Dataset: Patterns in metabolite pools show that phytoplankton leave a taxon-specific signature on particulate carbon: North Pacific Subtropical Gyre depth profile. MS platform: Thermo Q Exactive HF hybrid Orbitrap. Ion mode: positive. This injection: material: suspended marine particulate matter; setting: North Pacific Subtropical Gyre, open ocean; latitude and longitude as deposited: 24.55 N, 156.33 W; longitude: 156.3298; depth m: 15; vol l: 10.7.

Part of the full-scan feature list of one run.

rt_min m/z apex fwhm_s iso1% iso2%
0.74 204.957 4.5e6 2 12 14
0.74 98.058 4.1e6 2 - -
0.74 185.115 4.0e6 5 - -
0.74 117.055 3.4e6 2 - -
0.74 340.932 2.6e6 2 13 15
0.74 288.922 2.5e6 2 - -
0.74 220.935 2.5e6 3 - -
0.74 362.927 2.3e6 2 - -
0.74 137.063 2.2e6 3 - -
0.74 301.174 2.2e6 2 14 -
0.74 328.185 2.0e6 2 13 -
0.74 408.920 1.7e6 2 - -
0.74 430.914 1.6e6 1 - -
0.74 277.111 1.6e6 2 - -
0.74 466.879 1.5e6 2 - -
0.74 318.938 1.5e6 2 21 24
0.74 198.110 1.2e6 2 - -
0.74 139.037 1.1e6 2 - -
0.74 201.056 1.1e6 2 - -
0.74 534.866 9.4e5 2 - -
0.74 476.907 8.8e5 2 - -
0.74 414.869 8.6e5 2 - -
0.74 291.977 8.5e5 2 - -
0.74 250.051 8.3e5 4 - -
0.74 556.861 7.9e5 2 - -
0.74 468.876 7.7e5 2 - -
0.74 356.910 7.5e5 2 - -
0.74 498.902 7.4e5 1 - -
0.74 386.925 6.5e5 2 - -
0.74 193.974 6.3e5 3 - -
0.74 104.107 1.4e7 3 5 -
0.74 166.084 1.1e7 3 8 -
0.74 257.147 7.3e6 2 9 -
0.74 236.149 3.9e6 4 - -
0.74 165.058 2.0e6 3 - -
0.74 209.042 1.3e6 3 - -
0.74 267.095 8.0e5 3 - -
0.74 143.082 6.8e5 4 - -
0.74 277.090 6.7e5 3 - -
0.74 182.058 6.7e5 4 - -
0.75 118.087 4.1e7 3 5 -
0.75 121.069 2.4e6 4 - -
0.75 192.062 1.5e6 4 - -
0.75 168.100 9.2e5 2 - -
0.75 290.061 9.1e5 2 - -
0.75 334.915 8.4e5 2 - -
0.75 169.046 8.1e5 4 - -
0.75 151.035 3.5e7 5 5 14
0.75 144.102 3.3e7 4 7 -
0.75 146.118 2.5e7 2 7 -
0.75 128.020 1.2e7 5 3 14
0.75 110.009 5.4e6 5 11 12
0.75 141.051 4.7e6 6 4 15
0.75 152.036 4.5e6 5 7 5
0.75 265.016 2.6e6 3 21 24
0.75 271.163 2.0e6 3 - -
0.75 242.000 2.0e6 3 20 23
0.75 268.079 2.0e6 2 - -
0.75 246.097 1.7e6 2 - -
0.75 129.020 1.6e6 5 - -
0.75 252.144 1.5e6 4 - -
0.75 283.163 1.4e6 2 15 -
0.75 239.967 1.3e6 2 - -
0.75 280.993 1.1e6 2 - -
0.75 160.097 1.1e6 3 - -
0.75 257.977 8.2e5 2 - -
0.76 123.041 2.8e7 6 14 17
0.76 167.013 1.1e7 3 5 -
0.76 125.987 1.0e7 3 - -
0.76 97.992 5.2e6 4 - -
0.76 245.114 5.0e6 3 10 -
0.76 102.034 4.8e6 4 - -
0.76 164.067 4.3e6 6 6 15
0.76 100.025 3.6e6 6 12 22
0.76 139.018 2.4e6 4 - -
0.76 155.082 2.0e6 3 - -
0.76 94.046 1.9e6 6 - -
0.76 254.987 1.2e6 5 25 51
0.76 180.073 1.2e6 9 - -
0.76 90.527 1.2e6 5 - -
0.76 116.071 9.2e5 4 - -
0.76 270.965 7.1e5 3 - -
0.76 158.118 1.1e6 3 - -
0.76 277.116 1.1e6 2 - -
0.76 187.108 8.2e5 2 - -
0.76 206.139 7.1e5 3 - -
0.76 174.014 6.5e5 1 - -
0.77 160.037 4.0e6 2 6 -
0.77 329.135 2.9e6 2 13 -
0.77 161.063 1.6e6 2 - -
0.77 273.095 1.2e6 3 - -
0.77 189.124 2.4e6 3 7 -
0.77 170.118 7.9e5 2 - -
0.78 117.103 5.2e6 3 5 -
0.78 289.140 1.9e6 3 14 -
0.78 111.092 1.2e6 2 - -
0.78 106.087 1.1e6 3 - -
0.78 175.108 1.0e6 3 - -
0.78 291.105 9.1e5 3 - -
0.78 160.133 2.1e7 3 8 -
